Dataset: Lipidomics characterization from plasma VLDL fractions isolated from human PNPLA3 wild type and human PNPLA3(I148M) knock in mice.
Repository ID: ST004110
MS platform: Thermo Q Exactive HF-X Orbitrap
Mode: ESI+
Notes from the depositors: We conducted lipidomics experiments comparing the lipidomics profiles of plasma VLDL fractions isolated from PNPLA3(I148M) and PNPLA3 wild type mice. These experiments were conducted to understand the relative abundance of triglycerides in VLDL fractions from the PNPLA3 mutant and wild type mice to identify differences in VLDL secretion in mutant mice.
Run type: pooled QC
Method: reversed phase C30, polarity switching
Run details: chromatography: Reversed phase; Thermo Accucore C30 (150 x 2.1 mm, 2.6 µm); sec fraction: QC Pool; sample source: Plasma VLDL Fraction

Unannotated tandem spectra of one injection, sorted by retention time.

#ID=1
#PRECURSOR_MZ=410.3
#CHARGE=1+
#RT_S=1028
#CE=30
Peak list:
(220.9,10000)
(301.5,2496)
(236.8,1559)
(326.2,1510)
(202.2,1488)
(253.6,1473)
(127.5,1371)
(155.4,1371)
(60.6,1362)
(195.1,1349)
(115.5,1335)
(74.2,1331)
(127.3,1322)
(123.8,1313)
(68.3,1309)
(177.6,1299)
(174.5,1294)
(166.4,1259)
(165.6,1254)
(110.6,1246)
(53.9,1245)
(64.2,1238)

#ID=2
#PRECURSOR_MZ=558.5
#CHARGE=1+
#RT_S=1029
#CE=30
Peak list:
(220.9,10000)
(220.9,2861)
(301.5,2512)
(239.6,1763)
(408.2,1742)
(81.7,1608)
(61.2,1589)
(103.1,1486)
(65.6,1466)
(88.5,1459)
(66.0,1438)
(196.7,1428)
(422.5,1398)
(466.5,1398)
(159.6,1390)
(66.0,1381)
(58.9,1367)
(93.7,1353)
(65.0,1349)
(129.5,1346)
(61.2,1345)
(71.2,1337)

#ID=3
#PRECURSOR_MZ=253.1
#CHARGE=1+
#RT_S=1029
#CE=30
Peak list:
(92.8,10000)
(114.4,8115)
(158.6,7842)
(87.0,7754)
(84.2,7515)
(100.8,7373)
(60.5,7324)
(62.8,7305)
(86.8,7144)
(74.0,7100)
(203.6,7012)
(74.1,6963)
(71.8,6846)
(71.0,6753)
(71.3,6743)
(65.4,6655)
(74.0,6655)
(104.9,6548)
(84.5,6489)
(56.9,6323)

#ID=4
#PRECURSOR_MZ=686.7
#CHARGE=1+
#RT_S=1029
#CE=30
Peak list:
(225.3,10000)
(440.0,8984)
(133.7,6963)
(80.6,6899)
(285.6,6719)
(267.6,6553)
(171.1,6484)
(609.3,6445)
(552.6,6431)
(115.2,6416)
(58.4,6396)
(126.8,6235)
(93.8,6040)
(140.8,6040)
(161.1,5986)
(85.7,5938)
(76.3,5884)
(67.0,5547)
(62.6,5469)

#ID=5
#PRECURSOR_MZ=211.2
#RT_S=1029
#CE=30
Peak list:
(159.6,10000)
(71.3,9600)
(67.2,9165)
(65.5,8999)
(138.6,8794)
(65.4,8657)
(121.7,7915)
(54.4,7886)
(64.4,7676)
(87.2,7505)
(55.9,7393)
(65.2,7324)

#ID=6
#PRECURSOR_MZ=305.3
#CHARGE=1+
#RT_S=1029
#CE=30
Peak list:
(301.5,10000)
(70.9,4155)
(62.8,4082)
(68.1,3894)
(177.6,3853)
(82.4,3635)
(183.9,3491)
(260.9,3413)
(68.0,3406)
(68.1,3389)
(62.8,3381)
(94.7,3333)
(65.4,3323)
(113.5,3186)
(53.8,3142)
(96.2,3140)
(228.8,3137)
(114.4,2996)
(96.8,2876)
(273.2,2830)
(128.5,2788)
(132.3,2788)

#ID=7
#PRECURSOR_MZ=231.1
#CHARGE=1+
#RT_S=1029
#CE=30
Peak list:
(70.9,10000)
(65.4,8428)
(65.4,8149)
(74.0,7852)
(131.1,6777)
(115.1,6758)
(68.1,6738)
(84.4,6724)
(132.2,6558)
(88.3,6548)
(70.9,6523)
(167.9,6436)
(65.5,6348)
(51.1,6294)
(53.0,6235)
(60.4,6235)
(71.4,6147)
(156.0,6021)
(113.3,5815)
(55.6,5693)
(135.2,5659)
(62.9,5562)

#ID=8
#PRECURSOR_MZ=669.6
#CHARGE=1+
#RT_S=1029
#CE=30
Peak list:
(222.1,10000)
(301.5,2559)
(266.0,2078)
(350.3,2037)
(77.4,1838)
(548.0,1838)
(568.7,1818)
(265.8,1740)
(73.2,1736)
(203.0,1736)
(79.1,1727)
(55.7,1722)
(62.9,1714)
(73.4,1628)
(53.9,1621)
(84.5,1605)
(87.3,1603)
(254.0,1526)
(348.4,1511)
(77.4,1432)
(57.5,1423)
(64.7,1399)

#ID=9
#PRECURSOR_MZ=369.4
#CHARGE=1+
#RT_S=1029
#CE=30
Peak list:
(225.2,10000)
(225.2,9082)
(62.9,7041)
(68.9,7036)
(122.8,6958)
(173.2,6865)
(331.3,6865)
(65.3,6709)
(109.2,6494)
(123.0,6470)
(205.3,6362)
(103.9,6289)
(66.9,6206)
(313.8,6167)
(68.0,6001)
(117.4,5996)
(65.3,5913)
(89.3,5898)
(100.7,5801)
(111.4,5796)
(124.5,5796)
(84.3,5737)

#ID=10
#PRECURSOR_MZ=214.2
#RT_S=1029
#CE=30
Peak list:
(56.6,10000)
(63.3,8638)
(74.7,8579)
(99.2,8579)
(68.7,8110)
(98.8,8052)
(73.1,7896)
(64.3,7837)
(60.9,7695)
(63.4,7485)
(74.6,7329)
(66.0,7295)
(131.1,7168)
(79.7,7085)
(89.3,6992)
(67.1,6968)
(71.2,6963)
(103.2,6963)
(68.7,6807)

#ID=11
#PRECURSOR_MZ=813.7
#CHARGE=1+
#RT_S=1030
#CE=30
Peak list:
(301.5,10000)
(74.4,3384)
(535.0,3240)
(93.1,3154)
(62.9,3147)
(347.4,3074)
(59.7,3071)
(84.6,3059)
(131.5,3052)
(681.6,3040)
(71.0,3018)
(369.7,2986)
(80.7,2939)
(133.7,2927)
(66.4,2842)
(60.7,2839)
(85.8,2808)
(62.4,2754)
(425.6,2744)
(84.3,2717)
(210.8,2683)
(57.7,2671)

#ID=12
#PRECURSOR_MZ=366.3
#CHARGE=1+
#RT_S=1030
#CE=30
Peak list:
(221.7,10000)
(301.5,4673)
(304.9,2443)
(77.2,2421)
(77.4,2377)
(68.2,2375)
(208.7,2324)
(284.2,2283)
(237.2,2275)
(65.3,2264)
(92.7,2255)
(123.8,2244)
(75.8,2206)
(63.0,2130)
(62.4,2115)
(215.0,2080)
(77.4,2068)
(97.2,2039)
(77.4,1901)

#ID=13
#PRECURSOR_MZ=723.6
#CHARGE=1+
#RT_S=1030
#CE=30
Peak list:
(224.9,10000)
(68.3,4802)
(439.8,4592)
(68.2,4219)
(387.8,4146)
(300.7,3997)
(703.5,3928)
(211.1,3867)
(82.1,3770)
(257.2,3723)
(113.5,3699)
(199.0,3623)
(77.3,3589)
(248.2,3572)
(183.7,3545)
(66.6,3496)
(52.7,3494)
(140.2,3442)
(245.8,3376)
(65.9,3364)
(104.8,3306)
(121.2,3301)

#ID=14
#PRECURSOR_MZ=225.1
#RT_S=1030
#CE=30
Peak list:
(223.0,10000)
(71.0,3635)
(68.2,3447)
(71.0,3289)
(68.2,3125)
(66.4,3020)
(51.6,2942)
(83.3,2935)
(77.6,2834)
(102.3,2761)
(82.5,2683)
(98.8,2634)
(57.1,2610)

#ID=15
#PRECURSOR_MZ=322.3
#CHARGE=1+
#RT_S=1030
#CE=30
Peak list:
(225.7,10000)
(65.4,6328)
(207.0,6304)
(262.7,6270)
(208.2,6201)
(113.5,6147)
(52.4,6094)
(127.5,5835)
(59.9,5659)
(112.9,5610)
(52.9,5352)
(65.9,5156)

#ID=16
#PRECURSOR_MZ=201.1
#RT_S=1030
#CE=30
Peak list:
(51.8,10000)
(90.6,8662)
(64.9,8623)
(102.3,8120)
(194.2,8057)
(92.9,7783)
(192.9,7764)
(157.3,7695)
(53.1,7568)
(165.5,7412)
(162.1,7358)

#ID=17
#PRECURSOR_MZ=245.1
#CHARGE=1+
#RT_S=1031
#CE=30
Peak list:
(224.8,10000)
(65.5,4707)
(71.0,4565)
(74.0,4463)
(80.8,4248)
(51.3,4009)
(84.6,3984)
(110.2,3982)
(65.4,3975)
(147.0,3899)
(127.7,3882)
(143.4,3855)
(85.3,3770)
(58.3,3752)
(74.1,3752)
(54.5,3745)
(91.1,3721)
(65.4,3713)
(180.1,3694)
(109.5,3562)
(60.9,3547)
(103.7,3547)

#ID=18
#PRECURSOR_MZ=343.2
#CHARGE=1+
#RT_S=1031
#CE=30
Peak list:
(225.6,10000)
(225.6,6509)
(70.9,6274)
(68.1,6094)
(65.3,6040)
(305.1,5742)
(240.8,5625)
(52.3,5298)
(171.4,5132)
(60.0,5034)
(88.4,4968)
(66.8,4890)
(56.1,4851)
(73.8,4834)
(83.3,4763)
(67.5,4568)
(65.1,4487)
(62.8,4275)

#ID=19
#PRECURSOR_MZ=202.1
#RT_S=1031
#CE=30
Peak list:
(68.0,10000)
(65.3,9297)
(70.9,9102)
(70.8,8857)
(107.3,8203)
(143.3,8057)
(77.1,7998)
(68.0,7944)
(115.9,7788)
(122.3,7588)
(105.4,7524)
(152.1,7520)
(62.8,7427)
(65.3,7266)
(67.1,7163)
(60.4,7158)
(77.2,7002)
(78.7,6992)
(87.6,6821)
(130.2,6807)
(91.9,6763)
(117.1,6729)

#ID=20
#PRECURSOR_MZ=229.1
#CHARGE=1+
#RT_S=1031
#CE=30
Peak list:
(224.8,10000)
(175.9,5625)
(66.0,5615)
(194.9,5200)
(55.1,5156)
(127.5,5156)
(138.0,5049)
(114.0,4973)
(77.9,4758)
(66.1,4697)
(58.0,4695)
(111.5,4695)
(169.4,4641)
(60.9,4585)
(81.0,4556)
(56.6,4487)
(58.7,4348)
(79.4,4194)

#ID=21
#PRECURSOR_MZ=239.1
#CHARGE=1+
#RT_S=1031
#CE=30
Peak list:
(222.6,10000)
(68.2,3015)
(64.8,2729)
(203.6,2437)
(77.3,2372)
(105.8,2224)
(57.6,2184)
(91.7,2184)
(54.2,2126)
(77.4,2120)
(60.5,2114)
(121.7,2061)
(52.0,2046)
(54.5,2030)
(51.2,1969)
(139.1,1957)
(112.2,1846)
(58.3,1844)

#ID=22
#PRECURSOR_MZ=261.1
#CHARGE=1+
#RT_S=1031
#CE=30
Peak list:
(221.9,10000)
(62.9,2429)
(76.4,2390)
(68.1,2317)
(226.6,2299)
(123.5,2150)
(245.7,2141)
(60.8,2081)
(107.7,2078)
(57.4,2036)
(62.0,2014)
(50.7,1987)
(165.5,1959)
(60.6,1919)
(106.5,1848)
(113.1,1848)
(65.4,1765)
(131.0,1743)
(65.4,1722)
(54.4,1705)
(52.0,1674)

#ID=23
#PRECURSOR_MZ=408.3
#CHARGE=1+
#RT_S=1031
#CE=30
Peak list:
(220.9,10000)
(301.5,3796)
(152.9,1467)
(73.8,1456)
(150.4,1410)
(151.5,1342)
(251.1,1326)
(272.1,1323)
(69.8,1311)
(82.0,1301)
(68.1,1287)
(251.6,1283)
(79.3,1234)
(74.9,1197)
(76.3,1194)
(283.3,1184)
(59.6,1183)
(107.4,1156)
(315.0,1136)
(145.7,1097)

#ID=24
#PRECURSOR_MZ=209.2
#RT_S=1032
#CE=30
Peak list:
(71.0,10000)
(73.9,8755)
(180.0,8301)
(74.0,7822)
(171.0,7744)
(65.4,7686)
(104.5,7676)
(88.4,7368)
(104.4,7344)
(65.1,7212)
(74.0,7183)
(68.0,7056)
(152.2,7026)
(123.6,6807)
(126.8,6689)
(57.9,6670)
(67.6,6392)
(120.6,6182)
(60.5,5913)

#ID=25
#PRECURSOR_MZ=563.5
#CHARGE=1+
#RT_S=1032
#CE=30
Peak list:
(223.1,10000)
(301.5,3091)
(88.4,2935)
(71.0,2917)
(70.9,2876)
(100.2,2754)
(77.3,2551)
(158.9,2520)
(74.1,2456)
(112.8,2441)
(321.5,2427)
(75.2,2386)
(492.6,2341)
(89.9,2317)
(194.8,2300)
(72.5,2299)
(141.1,2279)
(52.2,2188)
(77.3,2041)

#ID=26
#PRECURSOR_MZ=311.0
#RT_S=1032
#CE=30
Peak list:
(220.8,10000)
(301.5,3572)
(71.0,1816)
(68.0,1779)
(79.7,1771)
(68.1,1754)
(77.3,1731)
(62.9,1727)
(242.4,1703)
(156.1,1639)
(68.1,1597)
(109.1,1595)
(102.1,1554)
(80.1,1539)
(65.5,1528)
(102.4,1522)
(68.1,1519)
(119.4,1464)
(68.2,1432)
(161.6,1432)
(74.2,1417)
(93.7,1410)

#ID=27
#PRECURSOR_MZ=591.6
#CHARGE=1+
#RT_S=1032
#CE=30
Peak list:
(220.8,10000)
(301.5,2761)
(220.8,1996)
(66.1,1914)
(451.0,1841)
(542.5,1693)
(89.1,1667)
(84.3,1632)
(68.8,1616)
(68.9,1538)
(81.5,1532)
(68.4,1515)
(289.5,1506)
(120.8,1492)
(441.7,1464)
(220.8,1458)
(63.5,1454)
(66.1,1447)
(378.4,1393)
(51.5,1379)
(97.4,1377)
(471.2,1375)

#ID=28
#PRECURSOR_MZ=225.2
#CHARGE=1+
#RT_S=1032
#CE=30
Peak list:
(221.1,10000)
(221.1,3586)
(68.2,2468)
(65.6,2272)
(60.8,2052)
(109.3,2028)
(65.7,2006)
(91.1,1917)
(84.8,1898)
(107.6,1875)
(73.1,1862)
(98.6,1860)
(74.1,1844)
(98.6,1771)
(64.6,1697)
(75.7,1682)
(80.8,1682)
(63.0,1650)
(67.1,1635)
(72.8,1628)
(53.5,1553)
(77.5,1528)

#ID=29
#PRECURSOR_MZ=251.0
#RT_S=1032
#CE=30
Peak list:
(223.3,10000)
(102.1,3457)
(98.8,2969)
(77.6,2524)
(96.9,2441)
(82.3,2360)
(52.3,2338)
(175.2,2299)
(65.7,2188)
(97.2,2122)
(123.1,2112)
(50.4,2104)
(51.0,2056)
(92.8,2017)

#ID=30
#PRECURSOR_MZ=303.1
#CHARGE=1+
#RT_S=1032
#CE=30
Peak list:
(225.4,10000)
(174.6,4924)
(65.4,4839)
(76.0,4604)
(62.8,4246)
(55.2,4185)
(286.7,4124)
(130.5,3989)
(65.2,3977)
(77.4,3970)
(126.1,3962)
(65.4,3958)
(173.8,3938)
(254.0,3904)
(108.7,3877)
(146.4,3799)
(56.9,3792)
(97.2,3784)
(134.1,3728)
(50.7,3652)
(55.1,3638)
(52.9,3391)

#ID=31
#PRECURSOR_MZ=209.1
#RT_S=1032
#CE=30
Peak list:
(102.1,10000)
(93.5,9131)
(78.0,7607)
(180.4,7578)
(81.4,7544)
(102.2,7319)
(83.1,6934)
(184.0,6924)
(75.8,6914)
(77.9,6899)
(50.6,6816)
(125.6,6704)
(76.6,6694)
(160.8,6602)
(71.2,6548)
(166.1,6543)
(200.4,6475)
(71.6,6470)
(55.8,6460)
(54.5,6406)
(69.7,6250)
(76.1,6099)

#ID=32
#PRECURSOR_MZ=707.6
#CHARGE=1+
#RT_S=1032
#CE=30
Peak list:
(223.9,10000)
(74.1,3665)
(136.4,3584)
(516.6,3518)
(97.5,3435)
(434.1,3389)
(274.7,3328)
(196.0,3293)
(168.0,3162)
(86.9,3040)
(433.4,3027)
(618.8,2988)
(152.1,2920)
(58.5,2917)
(65.5,2827)
(65.5,2820)
(87.2,2786)
(115.2,2773)
(111.8,2727)
(92.3,2717)
(58.9,2710)
(579.5,2688)

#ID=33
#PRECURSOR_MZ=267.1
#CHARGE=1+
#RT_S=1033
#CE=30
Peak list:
(169.1,10000)
(62.9,9946)
(65.4,8975)
(98.2,8872)
(56.6,8818)
(191.5,8604)
(98.9,8403)
(115.7,7876)

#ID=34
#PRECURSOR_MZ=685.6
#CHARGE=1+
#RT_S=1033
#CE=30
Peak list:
(225.6,10000)
(225.6,9155)
(56.5,7998)
(607.7,7710)
(358.6,7471)
(97.4,7388)
(62.9,7310)
(234.7,7271)
(88.4,7148)
(62.9,7104)
(346.5,7065)
(68.1,6982)
(145.6,6914)
(107.6,6870)
(121.6,6768)
(53.9,6709)
(65.4,6519)
(53.5,6279)
(59.5,5542)

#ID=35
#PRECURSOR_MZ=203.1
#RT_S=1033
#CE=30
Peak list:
(68.2,10000)
(177.8,9761)
(93.1,9741)
(160.0,9526)
(111.7,9302)
(86.5,9292)
(80.8,9253)
(65.5,9219)
(65.4,9194)
(62.9,9072)
(68.3,9072)
(65.4,8979)
(53.9,8901)
(62.9,8804)
(73.7,8481)
(53.9,8198)
(88.4,8140)
(65.4,8125)
(107.5,8096)
(80.8,8071)
(107.4,8052)
(86.3,7832)

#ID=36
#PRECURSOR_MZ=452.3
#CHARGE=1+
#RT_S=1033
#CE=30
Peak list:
(221.6,10000)
(301.5,3931)
(221.5,2656)
(66.1,2360)
(68.7,2279)
(63.4,2120)
(71.6,2113)
(221.6,2101)
(88.6,1927)
(130.9,1882)
(325.8,1821)
(103.0,1818)
(53.4,1799)
(66.0,1786)
(430.0,1766)
(120.4,1750)
(63.4,1743)
(54.4,1731)

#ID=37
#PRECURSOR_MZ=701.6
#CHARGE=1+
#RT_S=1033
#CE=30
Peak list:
(301.5,10000)
(71.2,3037)
(68.2,2683)
(484.8,2419)
(91.4,2408)
(261.2,2399)
(239.4,2289)
(276.6,2289)
(528.3,2262)
(221.9,2245)
(85.1,2203)
(217.5,2172)
(314.7,2158)
(65.6,2151)
(79.5,2083)
(306.5,2064)
(133.6,2020)
(260.7,2009)
(119.8,1985)
(68.3,1984)
(77.5,1942)

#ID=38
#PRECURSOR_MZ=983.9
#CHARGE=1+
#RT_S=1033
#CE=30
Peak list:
(222.9,10000)
(221.7,3152)
(661.4,2961)
(686.7,2947)
(422.4,2942)
(225.5,2891)
(77.3,2864)
(77.4,2861)
(209.5,2810)
(133.7,2808)
(77.4,2800)
(229.1,2720)
(172.6,2705)
(270.2,2703)
(203.2,2690)
(311.7,2649)
(68.5,2605)
(287.5,2588)
(178.9,2544)
(68.2,2532)
(87.4,2524)
(71.1,2435)

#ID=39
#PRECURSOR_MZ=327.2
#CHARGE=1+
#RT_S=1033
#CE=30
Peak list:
(224.2,10000)
(68.1,6758)
(208.8,6250)
(65.4,5859)
(84.3,5820)
(176.9,5732)
(62.8,5713)
(135.9,5459)
(65.3,5425)
(68.2,5288)
(84.4,5181)
(251.8,5117)
(113.3,5068)
(62.9,4836)
(113.4,4736)
(63.1,4727)
(95.1,4695)
(225.9,4465)
(55.9,4419)
(68.1,4360)
(92.6,4241)
(56.0,4207)

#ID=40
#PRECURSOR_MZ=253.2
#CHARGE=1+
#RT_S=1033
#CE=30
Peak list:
(224.4,10000)
(68.0,4724)
(62.8,4617)
(190.1,4155)
(121.5,4150)
(70.9,4128)
(203.8,4084)
(101.7,3936)
(65.4,3892)
(74.0,3848)
(160.8,3833)
(62.9,3745)
(52.2,3735)
(198.6,3613)
(154.7,3501)
(52.4,3418)
(65.4,3391)
(62.7,3359)
(249.5,3345)
(50.8,3198)
(61.6,3191)

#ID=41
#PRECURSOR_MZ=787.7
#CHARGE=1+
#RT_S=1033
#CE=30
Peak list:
(223.8,10000)
(184.1,6147)
(65.4,5259)
(100.9,4670)
(265.9,4670)
(223.8,4644)
(359.6,4612)
(370.1,4612)
(90.2,4468)
(68.2,4380)
(59.2,4363)
(460.5,4287)
(151.6,4202)
(654.1,4192)
(65.5,4165)
(80.9,4138)
(552.4,4102)
(602.2,4092)
(149.2,4080)
(60.6,4062)
(363.1,4058)
(163.5,3972)

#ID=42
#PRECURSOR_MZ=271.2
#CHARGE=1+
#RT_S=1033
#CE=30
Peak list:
(222.6,10000)
(222.6,7041)
(84.6,4072)
(54.4,3989)
(227.6,3909)
(55.8,3796)
(186.8,3767)
(71.1,3726)
(66.9,3660)
(62.9,3650)
(65.5,3433)
(65.4,3411)

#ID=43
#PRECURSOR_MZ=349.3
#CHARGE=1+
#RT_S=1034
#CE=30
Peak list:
(301.5,10000)
(77.1,3594)
(68.0,3418)
(178.7,3296)
(58.6,3291)
(131.5,3091)
(68.0,3088)
(95.6,3035)
(107.5,2971)
(208.5,2886)
(127.6,2883)
(88.7,2754)
(62.8,2705)
(218.5,2688)
(82.2,2620)
(64.0,2603)
(60.9,2499)
(63.0,2490)

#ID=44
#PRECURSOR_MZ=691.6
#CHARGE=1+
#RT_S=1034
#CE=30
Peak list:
(225.2,10000)
(172.4,5444)
(160.1,5405)
(77.1,5229)
(65.4,5127)
(199.2,5078)
(71.6,4839)
(97.5,4697)
(107.7,4543)
(66.5,4482)
(140.2,4478)
(62.9,4421)
(65.3,4397)
(115.3,4390)
(70.9,4387)
(386.8,4380)
(74.0,4358)
(208.2,4307)
(112.8,4277)
(167.3,4194)
(68.1,4146)
(53.0,4124)

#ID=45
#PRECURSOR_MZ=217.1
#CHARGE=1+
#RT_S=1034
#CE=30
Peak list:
(102.1,10000)
(65.4,8560)
(172.4,8457)
(69.5,8247)
(100.8,7969)
(65.6,7959)
(66.9,7578)
(55.6,7441)
(62.9,7290)
(59.4,7222)
(84.4,7124)

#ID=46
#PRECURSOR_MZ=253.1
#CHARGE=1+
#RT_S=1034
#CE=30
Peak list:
(210.0,10000)
(187.5,9746)
(90.9,9678)
(127.7,9600)
(65.4,9468)
(79.9,9443)
(119.6,9155)
(65.6,8755)
(77.4,8599)
(128.0,8594)
(123.0,8389)
(65.6,8369)
(230.6,8354)
(151.8,8267)
(74.0,7773)
(106.6,7368)

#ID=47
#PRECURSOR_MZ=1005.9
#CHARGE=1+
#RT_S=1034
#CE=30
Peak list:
(221.9,10000)
(301.5,3342)
(754.6,2184)
(730.8,2172)
(90.0,2092)
(180.1,2036)
(510.4,2024)
(188.5,1914)
(376.5,1849)
(104.5,1837)
(184.5,1831)
(82.8,1804)
(230.6,1799)
(857.0,1761)
(96.3,1730)
(75.3,1711)
(71.1,1700)
(88.5,1656)

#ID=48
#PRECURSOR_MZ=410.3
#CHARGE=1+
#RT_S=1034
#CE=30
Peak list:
(221.8,10000)
(301.5,2334)
(74.0,2172)
(100.0,2036)
(68.1,2015)
(62.6,1932)
(69.0,1909)
(99.9,1891)
(402.1,1810)
(80.6,1802)
(64.3,1749)
(65.5,1620)
(51.8,1614)
(64.3,1606)
(55.2,1541)

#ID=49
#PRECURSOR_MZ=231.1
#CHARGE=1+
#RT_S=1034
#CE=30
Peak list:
(225.3,10000)
(68.2,4707)
(62.9,4463)
(164.2,3994)
(186.1,3855)
(68.1,3689)
(65.5,3630)
(65.3,3628)
(178.0,3618)
(65.4,3528)
(60.5,3313)
(54.5,3232)

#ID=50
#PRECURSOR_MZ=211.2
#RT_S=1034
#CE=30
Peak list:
(65.4,10000)
(62.9,9062)
(135.0,8984)
(134.3,8672)
(68.0,8657)
(81.7,8262)
(77.3,8188)
(139.1,8169)
(73.8,8081)
(135.4,7769)
(65.5,7607)
(62.9,7251)
(75.8,7251)
(50.9,7007)
(99.9,6860)
(102.3,6826)
(51.1,6792)

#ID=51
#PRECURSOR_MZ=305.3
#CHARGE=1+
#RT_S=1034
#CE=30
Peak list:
(224.9,10000)
(301.5,5400)
(61.7,4597)
(53.0,4482)
(286.8,4434)
(74.0,4397)
(75.6,4299)
(132.8,4199)
(65.4,4189)
(84.4,4133)
(101.8,4023)
(162.9,3943)
(61.3,3909)
(90.0,3818)
(89.2,3691)
(56.2,3679)
(95.0,3594)
(51.0,3481)
(62.8,3455)
(52.9,3271)

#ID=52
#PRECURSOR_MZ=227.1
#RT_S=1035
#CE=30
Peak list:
(60.2,10000)
(97.1,9116)
(80.4,8652)
(55.4,8560)
(72.4,8306)
(57.5,8301)
(62.7,8281)
(145.4,8247)
(170.6,8169)
(109.4,7974)
(53.5,7959)

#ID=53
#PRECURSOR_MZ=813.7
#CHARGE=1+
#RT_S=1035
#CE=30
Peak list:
(225.2,10000)
(301.5,6274)
(225.2,6074)
(207.3,5620)
(73.2,5605)
(304.7,5425)
(65.4,5366)
(74.0,5361)
(83.3,5361)
(62.8,5264)
(458.9,5249)
(164.4,5195)
(472.5,5117)
(166.5,5059)
(150.2,5034)
(88.5,5029)
(113.8,5024)
(79.6,4941)
(244.3,4893)
(114.6,4604)
(193.4,4573)
(108.7,4543)

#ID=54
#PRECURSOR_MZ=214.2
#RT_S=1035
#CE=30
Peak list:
(53.2,10000)
(68.1,9102)
(210.5,9082)
(180.3,9077)
(65.4,8730)
(102.1,8398)
(58.3,8354)
(54.7,8120)
(62.8,7974)
(60.1,7759)
(55.7,7461)
(53.9,7168)

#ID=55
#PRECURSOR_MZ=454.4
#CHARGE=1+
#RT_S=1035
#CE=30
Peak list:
(221.5,10000)
(221.5,3101)
(301.5,2450)
(102.1,2321)
(373.1,2069)
(287.9,1991)
(142.7,1984)
(224.9,1957)
(103.2,1940)
(195.7,1915)
(61.5,1902)
(329.2,1898)
(78.4,1882)
(59.3,1880)
(63.4,1843)
(209.9,1833)
(68.9,1832)
(78.0,1818)
(146.6,1818)
(301.5,1815)
(142.1,1775)
(292.7,1774)

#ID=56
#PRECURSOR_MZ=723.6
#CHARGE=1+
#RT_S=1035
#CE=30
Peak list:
(301.5,10000)
(245.8,4221)
(65.4,4089)
(172.0,3945)
(167.8,3804)
(68.1,3789)
(158.2,3738)
(128.3,3687)
(566.3,3665)
(60.3,3635)
(133.6,3557)
(202.3,3435)
(77.4,3386)
(65.5,3352)
(102.2,3298)
(152.6,3293)
(439.1,3262)
(57.6,3235)
(89.3,3203)
(60.5,3196)
(373.1,3127)
(102.1,2976)

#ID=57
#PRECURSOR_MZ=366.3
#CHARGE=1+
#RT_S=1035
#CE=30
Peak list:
(221.7,10000)
(301.5,4253)
(71.1,3506)
(71.1,2715)
(100.7,2698)
(215.9,2605)
(296.7,2600)
(68.2,2444)
(328.2,2395)
(84.6,2356)
(68.1,2327)
(68.1,2271)
(71.1,2241)
(77.7,2202)
(77.4,2156)
(57.0,2118)
(74.1,2104)
(55.2,2101)
(65.4,2006)

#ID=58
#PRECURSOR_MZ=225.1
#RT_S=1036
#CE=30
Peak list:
(224.9,10000)
(68.8,5552)
(58.6,5371)
(163.8,5195)
(51.8,5156)
(157.8,5142)
(116.7,5117)
(77.8,4993)
(163.3,4888)
(212.7,4812)
(170.5,4780)
(220.5,4578)
(61.0,4558)
(61.0,4136)
(58.7,4102)

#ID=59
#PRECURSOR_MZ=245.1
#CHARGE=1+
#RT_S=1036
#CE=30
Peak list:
(224.9,10000)
(224.9,9790)
(70.7,6489)
(95.1,6338)
(132.9,6143)
(101.7,6084)
(236.9,5889)
(65.1,5874)
(62.6,5708)
(115.7,5664)
(73.7,5645)
(63.6,5264)
(62.6,5239)
(147.7,5078)
(102.0,5049)
(92.3,5044)
(57.0,4927)
(59.3,4900)
(126.5,4705)
(81.7,4666)
(114.8,4592)
(62.7,4563)

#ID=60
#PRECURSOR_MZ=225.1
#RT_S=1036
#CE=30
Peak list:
(65.1,10000)
(67.7,9199)
(84.0,9146)
(67.8,8989)
(208.5,8726)
(67.7,8643)
(65.1,8633)
(193.7,8516)
(114.3,8408)
(76.9,8354)
(60.1,8320)
(76.9,8076)
(65.1,7910)
(62.6,7827)
(65.1,7827)
(92.3,7769)
(55.8,7749)
(81.3,7461)
(62.5,7339)
(65.0,7324)
(62.5,7271)
(80.0,7153)

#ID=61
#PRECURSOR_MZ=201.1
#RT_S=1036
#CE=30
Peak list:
(119.0,10000)
(64.3,9941)
(134.4,9785)
(182.3,9614)
(192.1,9360)
(92.1,9175)
(91.1,9053)
(183.3,9028)
(81.0,8945)
(127.7,8833)
(112.6,8828)
(87.4,8672)
(65.2,8291)

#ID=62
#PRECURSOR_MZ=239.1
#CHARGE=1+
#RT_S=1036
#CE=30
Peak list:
(224.8,10000)
(65.4,7886)
(68.0,7017)
(201.1,6968)
(62.8,6748)
(165.5,6616)
(65.3,6274)
(81.8,6245)
(74.0,6069)
(118.9,5674)
(67.3,5488)
(97.2,5488)
(86.8,5444)
(60.0,5190)
(50.1,5146)
(146.7,5137)
(149.6,5034)
(65.9,4880)
(60.3,4666)

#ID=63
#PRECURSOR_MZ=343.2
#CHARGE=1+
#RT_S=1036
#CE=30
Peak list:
(225.6,10000)
(68.1,8457)
(65.4,6836)
(312.6,6753)
(102.1,6592)
(290.6,6333)
(97.1,6162)
(106.5,6157)
(97.2,6138)
(68.0,6011)
(113.6,5918)
(150.3,5918)
(60.7,5840)
(124.3,5752)
(148.1,5674)
(86.2,5649)
(63.6,5498)
(65.5,5303)
(56.3,5288)
